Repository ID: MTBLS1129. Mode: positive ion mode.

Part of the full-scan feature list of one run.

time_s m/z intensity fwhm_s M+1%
36 295.063 7.7e3 2 -
36 350.958 3.6e3 3 -
37 165.046 2.9e3 2 -
37 296.124 2.8e3 3 -
38 130.017 3.1e3 3 -
38 139.988 4.1e3 21 -
38 165.049 3.2e3 1 -
38 128.951 1.5e4 331 -
38 229.155 7.8e3 3 -
39 218.980 3.4e3 8 -
40 298.044 4.7e3 5 -
40 405.207 4.0e3 4 19
40 282.119 4.4e3 3 -
40 136.061 2.6e3 12 -
40 236.992 6.0e3 8 -
41 158.154 6.1e3 3 -
41 227.035 3.1e3 3 -
41 290.135 1.4e4 3 13
41 130.050 9.3e3 3 -
41 241.156 6.5e3 5 -
41 273.041 4.6e3 4 -
41 112.978 4.0e3 21 -
41 232.013 2.8e3 3 -
41 328.082 2.6e3 4 -
42 165.048 4.1e3 9 -
43 255.000 4.1e3 7 -
44 249.152 3.9e3 7 -
44 182.985 3.3e3 15 -
44 263.928 2.7e3 15 -
45 239.966 3.2e3 3 -
45 308.955 2.5e3 16 -
45 232.927 5.6e3 19 -
45 130.017 3.8e3 16 -
45 272.933 3.1e3 8 -
46 239.969 3.6e3 7 -
47 220.023 9.4e3 14 -
47 231.907 2.8e3 3 -
47 206.048 1.0e4 5 -
47 274.965 3.8e3 11 -
47 231.910 3.3e3 9 -
47 279.907 2.7e3 12 -
48 173.001 4.4e3 60 -
48 258.133 4.4e3 4 -
48 159.969 1.5e4 90 -
48 218.980 3.1e3 5 -
49 171.535 7.2e3 6 -
49 346.022 3.6e3 6 -
49 412.981 3.4e3 5 -
49 181.025 7.8e3 4 -
50 113.035 1.1e4 5 -
50 313.052 5.9e3 5 -
50 346.018 4.0e3 3 -
50 162.529 3.6e3 4 -
50 274.965 3.0e3 5 -
50 388.066 2.8e3 5 -
50 210.021 2.4e3 6 -
50 347.039 3.3e3 6 -
50 261.057 1.4e4 7 9
50 268.060 4.8e3 5 -
51 258.130 4.2e3 4 -
51 162.532 3.4e3 1 -
51 301.076 2.9e3 18 -
51 251.084 2.5e3 6 -
51 216.017 4.4e3 3 -
51 95.049 1.1e4 6 7
51 216.020 4.2e3 3 -
51 367.997 2.6e3 5 -
51 283.024 6.1e3 5 -
52 91.054 7.5e3 4 9
52 317.998 4.2e3 5 -
52 275.637 3.5e3 5 -
52 349.986 4.3e3 6 -
52 139.985 3.6e3 3 -
53 220.026 9.9e3 3 -
54 189.521 3.4e3 6 -
54 378.034 3.1e3 7 16
54 322.076 1.1e4 5 16
54 189.007 9.5e3 3 -
54 344.058 8.8e3 5 -
54 360.024 8.1e3 6 13
55 304.065 4.5e3 6 -
55 180.517 3.7e3 6 -
55 199.189 3.1e3 37 -
55 419.061 4.9e3 6 -
55 272.960 4.2e3 3 -
55 205.064 6.6e3 4 -
55 132.102 6.6e3 3 8
55 86.097 5.6e3 3 10
55 300.006 2.9e3 3 -
56 216.053 8.1e3 3 -
56 443.974 2.7e3 6 -
56 248.149 1.5e4 7 -
56 258.130 3.7e3 8 -
57 239.966 3.3e3 9 -
57 112.006 2.4e3 114 -
58 257.979 1.1e4 24 -
58 136.061 2.9e3 2 -
59 250.080 2.8e3 9 -
60 279.092 6.9e3 83 -
60 233.046 2.6e3 3 -
